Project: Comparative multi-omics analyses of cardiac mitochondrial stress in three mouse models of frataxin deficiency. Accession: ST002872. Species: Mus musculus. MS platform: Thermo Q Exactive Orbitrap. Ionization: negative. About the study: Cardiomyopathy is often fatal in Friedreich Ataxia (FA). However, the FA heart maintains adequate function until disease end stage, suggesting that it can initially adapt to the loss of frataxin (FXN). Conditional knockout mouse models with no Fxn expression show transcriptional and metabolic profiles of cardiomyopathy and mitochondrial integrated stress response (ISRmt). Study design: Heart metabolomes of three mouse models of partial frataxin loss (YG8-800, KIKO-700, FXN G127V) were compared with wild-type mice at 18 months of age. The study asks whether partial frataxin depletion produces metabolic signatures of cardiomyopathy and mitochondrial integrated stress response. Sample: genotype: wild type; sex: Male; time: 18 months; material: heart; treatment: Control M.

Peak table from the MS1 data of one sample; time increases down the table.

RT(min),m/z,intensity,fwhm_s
6.40,232.999,1.5e4,14
6.40,194.049,1.5e4,9
6.42,293.020,6.8e4,15
6.42,375.023,6.8e4,15
6.42,149.989,5.6e4,22
6.42,178.880,4.3e4,24
6.42,109.000,3.8e4,23
6.42,110.001,3.5e4,91
6.42,109.009,1.3e4,12
6.44,192.990,1.4e5,18
6.44,157.901,3.9e4,10
6.44,321.019,3.6e4,14
6.44,183.006,3.5e4,17
6.44,397.005,2.4e4,15
6.44,375.054,2.3e4,12
6.44,124.015,1.3e4,17
6.44,151.008,1.3e4,32
6.46,299.037,8.6e4,17
6.46,98.967,7.8e4,22
6.46,109.008,4.0e4,70
6.46,359.046,4.0e4,15
6.46,135.895,3.6e4,30
6.46,217.021,2.8e4,14
6.46,137.010,2.8e4,67
6.46,190.072,2.4e4,14
6.46,381.028,1.8e4,12
6.46,185.003,1.4e4,10
6.49,155.874,1.9e4,10
6.49,184.938,1.5e4,14
6.49,130.061,1.5e4,6
6.49,151.021,1.5e4,22
6.49,237.008,1.4e4,15
6.51,263.012,1.7e4,12
6.53,111.028,1.8e4,65
6.53,269.212,1.6e4,93
6.53,152.071,1.2e4,6
6.55,210.983,1.1e5,52
6.55,381.009,8.1e4,24
6.55,305.023,2.7e4,35
6.55,200.056,1.5e4,29
6.55,119.025,1.5e4,15
6.55,137.892,1.5e4,13
6.55,94.925,1.3e4,9
6.57,374.992,4.9e4,32
6.57,168.836,4.1e4,26
6.57,441.017,3.3e4,22
6.57,256.996,3.3e4,26
6.57,142.998,2.6e4,17
6.57,172.830,2.5e4,26
6.57,447.035,1.9e4,15
6.57,141.092,1.5e4,15
6.57,94.981,1.5e4,21
6.57,174.829,1.2e4,8
6.57,117.929,1.2e4,14
6.59,283.028,1.1e5,43
6.59,170.833,5.4e4,26
6.59,365.031,4.9e4,23
6.59,181.009,4.6e4,27
6.59,204.034,3.5e4,13
6.59,456.995,3.1e4,22
6.59,463.012,3.0e4,19
6.59,226.083,2.2e4,12
6.59,258.984,2.0e4,22
6.59,140.072,1.3e4,36
6.61,107.025,2.5e4,134
6.61,132.868,1.8e4,10
6.61,236.992,1.7e4,23
6.61,138.028,1.4e4,19
6.64,359.014,6.2e4,29
6.64,338.998,2.2e4,23
6.64,162.023,1.8e4,12
6.64,144.045,1.7e4,136
6.64,162.982,1.5e4,22
6.66,149.989,5.3e4,22
6.66,246.981,3.0e4,21
6.66,204.066,2.7e4,22
6.66,523.020,2.0e4,13
6.66,301.980,2.0e4,21
6.66,356.964,2.0e4,18
6.66,285.026,1.7e4,26
6.66,241.035,1.4e4,38
6.66,340.987,1.2e4,8
6.68,206.046,1.6e4,19
6.68,177.092,1.4e4,15
6.68,299.161,1.4e4,15
6.68,228.064,1.3e4,10
6.68,167.021,1.3e4,8
6.70,92.928,1.8e4,32
6.70,125.044,1.8e4,95
6.70,126.970,1.2e4,23
6.72,188.035,2.5e4,165
6.72,164.994,2.4e4,112
6.72,272.125,2.0e4,12
6.72,157.033,1.2e4,6
6.74,99.006,9.3e4,87
6.74,132.982,4.9e4,81
6.74,155.010,2.0e4,165
6.74,209.057,1.3e4,8
6.76,239.077,7.9e4,22
6.76,404.064,4.4e4,11
